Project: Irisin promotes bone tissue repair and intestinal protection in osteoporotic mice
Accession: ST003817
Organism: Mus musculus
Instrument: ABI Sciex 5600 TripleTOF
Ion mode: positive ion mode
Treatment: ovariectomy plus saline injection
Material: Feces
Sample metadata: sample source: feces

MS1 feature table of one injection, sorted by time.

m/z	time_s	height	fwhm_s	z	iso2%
279.2321	442	6.3e6	9	1	-
466.3304	442	2.1e6	10	1	-
297.2425	443	7.7e6	11	1	-
434.2941	443	1.7e6	6	1	-
283.2422	444	1.4e6	6	-	-
301.2526	445	4.8e6	7	1	-
110.5219	445	1.1e6	6	-	-
644.3773	445	2.5e6	10	1	-
286.2743	447	1.2e6	8	-	-
167.0129	447	2.1e6	97	-	-
495.3085	447	1.6e6	54	-	-
223.1693	447	1.1e6	12	-	-
341.2840	448	5.4e6	6	1	-
182.9853	448	4.0e6	30	-	-
149.1325	448	1.6e6	16	-	-
125.9864	448	1.2e6	31	-	-
323.2734	448	1.2e6	7	1	-
263.2007	448	8.8e5	8	-	-
205.1588	448	8.6e5	15	-	-
205.1952	449	1.4e6	146	1	-
163.1482	449	1.1e6	15	-	-
249.1850	449	1.1e6	11	-	-
195.1380	449	9.9e5	8	-	-
209.1537	449	9.2e5	7	-	-
441.3364	449	6.5e6	6	1	-
177.1639	449	2.7e6	17	1	-
627.5351	449	9.4e5	207	1	-
228.2323	451	1.1e6	17	-	-
280.6551	452	1.3e6	13	2	-
544.3376	453	1.6e6	12	1	-
417.3366	454	9.4e5	12	-	-
455.3156	454	1.9e6	13	1	-
396.2198	455	1.7e6	10	1	64
157.1224	455	8.6e5	25	-	-
247.2422	456	2.0e6	7	1	-
199.1694	456	1.3e6	25	-	-
185.1537	456	9.5e5	10	-	-
171.1381	456	8.8e5	18	-	-
213.1851	456	8.5e5	8	-	-
211.1406	457	3.1e6	8	2	-
227.2007	457	8.9e5	9	-	-
427.3214	457	8.5e5	8	-	-
425.3416	459	3.5e6	8	1	-
375.2900	459	2.2e6	6	1	-
110.5220	459	1.1e6	19	-	-
427.3579	460	6.6e6	5	1	-
409.3467	460	4.0e6	5	1	-
398.4363	460	3.0e6	5	1	-
452.3139	460	1.0e6	9	1	-
456.4050	461	1.3e6	6	1	-
353.2691	465	6.2e6	6	1	-
371.2948	466	6.8e6	6	1	-
389.3054	466	9.3e5	6	-	-
102.5358	469	1.4e6	31	-	-
109.0226	470	1.1e6	163	-	-
382.4410	471	1.3e6	6	1	-
281.2479	473	2.7e6	9	1	-
210.1329	473	1.4e6	8	2	-
321.2406	473	9.6e5	9	-	-
253.2529	473	9.6e5	8	-	-
200.2010	474	1.3e6	13	-	-
385.3468	475	2.8e6	10	1	-
369.3157	476	1.5e6	8	1	-
415.3212	477	1.7e6	9	1	-
255.2321	477	1.5e6	8	-	-
356.3161	478	1.2e6	6	-	-
455.3345	479	1.5e6	9	1	-
110.5219	479	9.6e5	3	-	-
310.7086	479	8.5e5	5	-	-
448.2909	480	1.6e6	11	-	-
281.1526	480	1.5e6	7	2	-
289.1387	480	9.6e5	9	2	-
425.2148	481	9.0e6	10	1	4
329.1596	481	3.9e6	9	1	-
502.3378	481	1.1e6	11	1	-
139.0026	481	9.6e5	6	-	-
110.5220	481	1.0e6	3	-	-
461.3630	483	1.3e6	11	1	-
460.4151	484	9.0e5	11	-	-
110.5220	484	1.1e6	4	-	-
344.3160	484	8.5e5	12	-	-
490.4257	485	1.1e6	6	1	-
506.3610	486	3.1e6	18	1	-
165.0912	486	3.8e6	9	1	-
548.3713	486	1.2e6	19	1	-
329.2688	486	8.5e5	9	-	-
100.1093	486	8.5e5	35	-	-
429.3733	487	1.1e6	9	1	-
485.2898	489	1.3e6	9	1	-
110.5220	489	1.2e6	9	-	-
417.3368	490	2.2e6	9	1	-
403.2845	491	1.1e6	7	1	-
284.1522	491	1.3e6	6	2	-
510.3558	492	4.2e6	19	1	-
457.3313	492	3.9e6	7	1	-
177.1640	492	3.4e6	7	1	-
309.6826	492	8.6e5	6	-	-
228.2324	492	8.5e5	9	-	-
280.2638	493	5.1e6	8	1	-
112.5199	496	9.0e5	60	-	-
219.1382	496	8.7e5	10	-	-
482.3605	496	2.1e6	22	1	-
317.2689	496	1.3e6	11	1	-
508.3403	497	1.1e6	9	1	-
381.3115	500	1.1e6	17	1	-
441.3371	500	1.1e6	13	1	-
379.2845	501	8.9e6	7	1	-
439.3571	501	6.5e6	7	1	-
421.3467	501	1.2e6	6	1	-
455.3157	501	1.1e6	9	1	-
426.4671	501	9.7e5	6	-	-
287.2372	501	9.6e5	6	-	-
313.2738	507	4.9e6	8	1	-
281.2477	507	2.0e6	10	1	-
247.1324	507	1.3e6	9	2	-
413.3053	507	1.3e6	7	1	-
217.6327	507	3.8e6	11	2	-
226.6190	507	2.6e6	12	2	-
427.3209	507	2.0e6	7	1	-
225.6188	507	2.0e6	10	2	-
227.6167	507	1.1e6	12	2	-
337.2740	508	9.0e6	9	1	-
245.2266	508	3.7e6	8	1	-
205.1055	508	1.5e6	9	2	-
197.1194	508	1.4e6	12	-	-
374.2582	508	1.2e6	6	2	-
383.2444	508	9.5e5	5	2	-
369.3520	509	9.0e5	8	1	-
466.3294	510	7.3e6	13	1	5
513.5358	510	7.0e6	7	1	7
399.3261	513	3.1e6	7	1	-
110.5220	515	9.9e5	12	-	-
112.5198	519	9.4e5	27	-	-
431.3525	521	3.7e6	7	1	-
151.0754	521	1.1e6	13	-	-
110.5220	522	8.7e5	7	-	-
329.2477	524	5.5e6	4	1	-
329.2684	526	9.8e5	9	1	-
487.3058	527	1.6e6	9	1	-
443.3522	528	2.4e6	10	1	-
425.3411	528	1.2e6	41	-	-
354.3005	528	8.6e5	7	-	-
381.3001	530	6.7e6	7	1	-
508.3765	531	1.2e6	35	-	-
488.4465	534	1.0e6	6	1	-
411.3626	535	3.3e6	12	1	-
393.3517	535	2.3e6	12	1	-
100.1159	536	1.1e6	9	-	-
282.1366	538	4.0e6	7	2	-
563.2657	538	2.0e6	7	1	-
468.3452	538	1.4e6	23	-	-
100.1090	538	1.4e6	12	-	-
305.2476	540	7.0e6	17	1	-
87.3998	540	2.2e6	140	-	-
394.3316	540	1.3e6	6	-	-
87.5113	540	1.0e6	60	-	-
84.5091	540	8.5e5	12	-	-
734.5700	542	1.3e6	154	-	-
331.2845	543	3.8e6	9	1	-
395.3269	543	2.9e6	9	1	9
313.2739	543	2.4e6	12	1	-
813.6831	543	1.2e6	158	1	-
110.5220	543	8.8e5	8	-	-
281.2477	543	8.5e5	13	-	-
761.5886	543	7.6e6	147	1	-
235.1324	543	1.3e6	8	2	-
758.5692	543	1.3e6	147	-	-
84.5091	543	8.5e5	4	-	-
234.1322	544	1.1e6	9	2	-
524.3716	549	3.8e6	31	-	-
459.3473	549	2.3e6	9	1	-
789.6168	549	2.1e6	109	-	-
228.2324	549	1.3e6	13	1	-
836.6154	549	1.2e6	110	-	-
84.5092	549	9.1e5	45	-	-
512.5041	549	1.6e6	8	1	-
525.3749	551	1.1e6	31	-	-
270.2794	553	1.7e6	12	1	-
484.4724	554	3.1e6	9	1	-
100.1158	554	1.5e6	11	-	-
297.2790	554	2.7e6	8	1	-
445.3677	555	2.8e6	8	1	-
165.0912	555	2.3e6	14	1	-
462.3704	555	9.2e5	9	1	-
494.5662	556	1.6e6	58	-	-
265.2529	556	1.8e6	11	1	-
357.3002	557	6.3e6	8	1	-
339.2898	557	3.1e6	8	1	-
248.1402	558	1.3e6	6	2	-
226.6266	558	1.0e6	10	2	-
427.3210	561	1.1e6	9	1	-
271.2872	562	7.3e6	9	2	-
541.5668	563	4.1e6	9	1	9
389.3053	563	9.4e5	8	1	-
217.1953	564	2.0e6	9	1	-
189.1639	564	1.8e6	9	1	-
177.1640	564	1.5e6	10	-	-
193.1589	564	9.5e5	13	-	-
112.5198	565	8.7e5	24	-	-
331.2635	566	1.2e6	11	1	-
